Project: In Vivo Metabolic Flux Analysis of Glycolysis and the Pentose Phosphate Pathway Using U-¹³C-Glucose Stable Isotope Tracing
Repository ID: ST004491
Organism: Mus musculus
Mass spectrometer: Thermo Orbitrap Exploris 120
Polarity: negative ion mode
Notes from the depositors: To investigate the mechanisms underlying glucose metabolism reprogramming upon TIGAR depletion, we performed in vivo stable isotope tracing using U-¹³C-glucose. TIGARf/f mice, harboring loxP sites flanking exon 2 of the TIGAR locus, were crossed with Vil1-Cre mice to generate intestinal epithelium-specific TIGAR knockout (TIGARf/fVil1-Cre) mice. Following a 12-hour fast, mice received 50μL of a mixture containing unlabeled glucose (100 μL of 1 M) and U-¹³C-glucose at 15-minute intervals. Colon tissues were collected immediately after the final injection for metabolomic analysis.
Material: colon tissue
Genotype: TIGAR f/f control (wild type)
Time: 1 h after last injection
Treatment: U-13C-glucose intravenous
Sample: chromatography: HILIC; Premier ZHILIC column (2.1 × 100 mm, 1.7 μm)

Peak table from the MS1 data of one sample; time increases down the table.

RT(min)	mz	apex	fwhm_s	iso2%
1.42	194.9059	3.1e5	2	-
1.43	85.0043	5.4e5	1	-
1.43	131.0714	6.9e5	4	-
1.44	194.9059	2.7e5	3	-
1.45	146.9660	8.8e5	3	-
1.46	85.0043	4.7e5	2	-
1.46	173.0091	3.2e5	2	-
1.46	379.0039	1.8e5	9	-
1.46	129.0194	1.8e5	2	-
1.46	99.0088	3.1e5	2	-
1.46	117.0558	1.9e5	4	-
1.47	141.0170	5.7e5	14	-
1.47	217.0031	1.6e6	14	-
1.48	111.0088	1.8e5	2	-
1.49	134.0472	2.1e5	2	-
1.49	85.0043	4.7e5	2	-
1.50	359.0147	2.2e5	9	-
1.50	173.0091	1.0e6	2	-
1.50	228.9935	3.2e5	3	-
1.50	111.0088	2.4e5	1	-
1.50	191.0197	2.0e5	3	-
1.50	226.9964	9.6e5	3	-
1.50	99.0088	6.2e5	3	-
1.50	290.9450	6.0e5	4	-
1.50	112.9880	2.6e5	1	-
1.50	208.9859	1.7e5	4	-
1.51	142.9986	9.9e5	5	-
1.53	146.9660	1.6e6	4	-
1.53	152.9114	7.5e5	1	-
1.53	171.8853	5.4e5	2	-
1.53	204.0000	2.9e5	5	24
1.53	168.9893	2.7e5	1	-
1.53	334.9780	3.8e5	2	-
1.53	217.8782	3.1e5	2	-
1.53	134.8947	3.0e5	2	-
1.53	134.0472	2.1e5	4	-
1.53	348.9861	1.7e5	2	-
1.54	152.9114	1.5e6	1	-
1.54	247.8923	1.4e6	2	-
1.54	206.9745	9.2e5	2	14
1.54	197.9064	7.1e5	2	39
1.54	106.9185	4.6e5	2	-
1.54	161.9136	3.6e5	2	-
1.54	173.8824	2.4e5	2	-
1.54	247.8984	2.1e5	2	-
1.54	202.0788	6.1e5	2	-
1.54	249.8920	4.3e5	1	-
1.54	112.0517	3.4e5	5	-
1.54	222.9520	3.3e5	3	-
1.54	203.0866	3.2e5	2	-
1.54	216.8803	2.4e5	2	-
1.54	120.0316	1.8e5	22	-
1.55	254.0154	1.5e6	8	2
1.55	206.9745	8.4e5	1	-
1.55	236.0048	8.0e5	5	-
1.55	85.0043	5.0e5	3	-
1.55	219.9775	2.3e5	5	-
1.57	173.0092	1.0e6	2	-
1.58	142.9986	1.1e6	2	-
1.58	290.9450	5.7e5	10	-
1.58	235.9737	5.4e5	14	-
1.58	129.0194	4.5e5	3	-
1.58	89.0244	3.3e5	38	-
1.58	111.0088	2.8e5	1	-
1.58	71.0139	2.8e5	2	-
1.58	208.9859	1.9e5	10	-
1.58	172.9579	1.7e5	2	-
1.58	112.9881	2.6e5	9	-
1.59	226.9964	1.1e6	2	35
1.59	191.0197	2.2e5	11	-
1.59	85.0295	1.9e5	3	-
1.59	143.9915	1.6e5	2	-
1.59	89.0244	4.6e5	11	-
1.59	71.0139	2.9e5	1	-
1.60	99.0088	9.0e5	4	2
1.60	116.9286	8.6e5	1	-
1.60	100.0040	1.9e5	4	-
1.60	85.0043	5.7e5	3	-
1.60	72.9931	4.6e5	2	-
1.60	117.0194	1.6e5	3	-
1.61	146.9660	7.2e5	1	-
1.62	112.0517	2.7e5	2	-
1.63	142.9986	8.6e5	1	-
1.63	85.0043	5.5e5	2	-
1.63	116.9286	9.2e5	2	-
1.63	256.0285	1.9e5	3	-
1.64	255.2330	1.2e6	63	-
1.64	168.9894	2.4e5	2	-
1.64	154.9474	3.5e5	10	-
1.64	112.0517	2.8e5	1	-
1.65	142.9986	8.6e5	2	-
1.65	73.0295	1.8e5	6	-
1.65	283.0286	1.7e5	10	-
1.66	234.9758	6.9e5	74	-
1.66	236.9923	2.5e5	11	-
1.66	87.0451	2.4e5	3	-
1.66	254.9485	2.0e5	11	-
1.66	112.0517	2.7e5	1	-
1.66	111.0088	1.9e5	7	-
1.67	146.9660	6.5e5	2	-
1.67	141.0170	6.2e5	11	-
1.67	172.9579	2.5e5	8	-
1.68	236.9713	3.1e5	74	-
1.68	379.0039	2.0e5	10	-
1.69	146.9660	7.5e5	2	-
1.69	180.0336	4.5e5	3	-
1.69	134.0473	2.3e5	19	-
1.69	80.9651	1.9e5	1	-
1.70	116.9286	9.1e5	4	-
1.70	359.0147	2.4e5	10	-
1.70	158.9391	2.2e5	10	-
1.71	305.0300	1.6e5	2	-
1.72	247.9959	8.4e5	3	5
1.72	80.9652	4.5e5	2	-
1.72	134.8947	3.1e5	3	-
1.72	146.9660	5.6e5	5	-
1.72	349.0258	3.2e5	2	8
1.73	108.0203	8.7e5	1	-
1.73	158.9391	2.6e5	5	-
1.73	159.0149	2.5e5	3	17
1.74	103.0037	2.5e5	3	-
1.76	186.1136	2.6e5	4	-
1.76	126.0309	1.7e5	4	-
1.76	250.9514	1.5e6	4	3
1.76	116.9286	9.7e5	4	-
1.76	150.0184	2.5e5	3	-
1.76	117.0557	2.3e5	1	-
1.76	233.0166	1.6e5	2	-
1.77	325.0416	1.5e6	2	-
1.77	152.0232	6.1e5	2	-
1.77	341.0154	4.4e5	2	10
1.77	236.0039	8.4e5	3	-
1.77	293.0378	2.6e5	3	-
1.77	71.0139	1.8e5	8	-
1.78	152.0234	4.2e5	2	-
1.78	309.0154	1.9e5	3	-
1.78	117.0558	4.4e5	2	-
1.79	441.0888	2.2e5	2	-
1.80	112.0517	3.2e5	9	-
1.80	457.0628	1.6e5	2	-
1.81	283.0684	7.8e5	3	-
1.81	269.0799	4.2e5	1	-
1.82	89.0243	3.3e5	1	-
1.82	349.0641	2.4e5	4	-
1.82	349.0765	7.7e5	5	-
1.83	116.9286	1.0e6	2	-
1.83	368.0249	5.5e5	4	-
1.83	158.9391	2.9e5	2	-
1.83	633.1221	2.7e5	3	-
1.83	825.2044	2.3e5	3	29
1.83	271.0870	2.3e5	3	-
1.83	410.0877	1.7e5	4	-
1.83	352.0510	1.2e6	4	3
1.83	135.0312	7.1e5	3	-
1.83	268.0708	5.8e5	3	-
1.83	617.1447	5.5e5	3	12
1.83	425.0627	3.5e5	4	-
1.83	99.0088	3.4e5	8	-
1.83	863.1737	3.1e5	3	16
1.83	272.0902	2.9e5	4	-
1.83	841.1884	2.3e5	2	22
1.83	847.1993	2.3e5	3	19
1.83	591.0741	1.9e5	3	-
1.83	366.9987	1.8e5	3	-
1.83	825.2174	1.8e5	2	-
1.83	620.1191	1.7e5	3	-
1.83	655.1155	1.6e5	4	-
1.83	330.0692	6.7e5	3	-
1.83	270.0837	3.8e5	3	-
1.83	203.0866	2.7e5	4	-
1.83	303.0502	2.2e5	3	38
1.83	592.0716	2.0e5	3	-
1.83	803.2351	2.0e5	2	-
1.83	443.0354	1.9e5	5	-
1.84	409.0851	7.6e5	5	-
1.84	168.9894	2.6e5	8	-
1.84	87.0087	2.5e5	4	-
1.84	325.0322	3.1e5	5	-
1.84	365.0504	2.7e5	5	-
1.84	194.9059	1.7e5	17	-
1.85	134.8947	2.9e5	10	-
1.85	146.9660	4.7e5	2	-
1.87	194.9058	2.4e5	1	-
1.91	146.9660	9.7e5	12	-
1.91	359.0147	2.3e5	14	-
1.91	254.9485	1.9e5	15	-
1.92	119.9470	1.8e5	9	-
1.92	243.8993	1.7e5	5	-
1.92	194.9059	3.2e5	3	-
1.92	204.0000	1.6e5	12	-
1.92	112.0517	2.9e5	4	-
1.92	154.9474	2.9e5	9	-
1.92	168.9894	2.2e5	11	-
1.93	85.0043	4.6e5	4	-
1.95	158.9391	2.4e5	4	-
1.96	99.0088	2.4e5	4	-
1.96	388.0865	2.0e5	5	-
1.97	147.0452	6.4e5	3	-
1.97	85.0043	5.0e5	4	-
1.97	117.0558	4.1e5	3	-
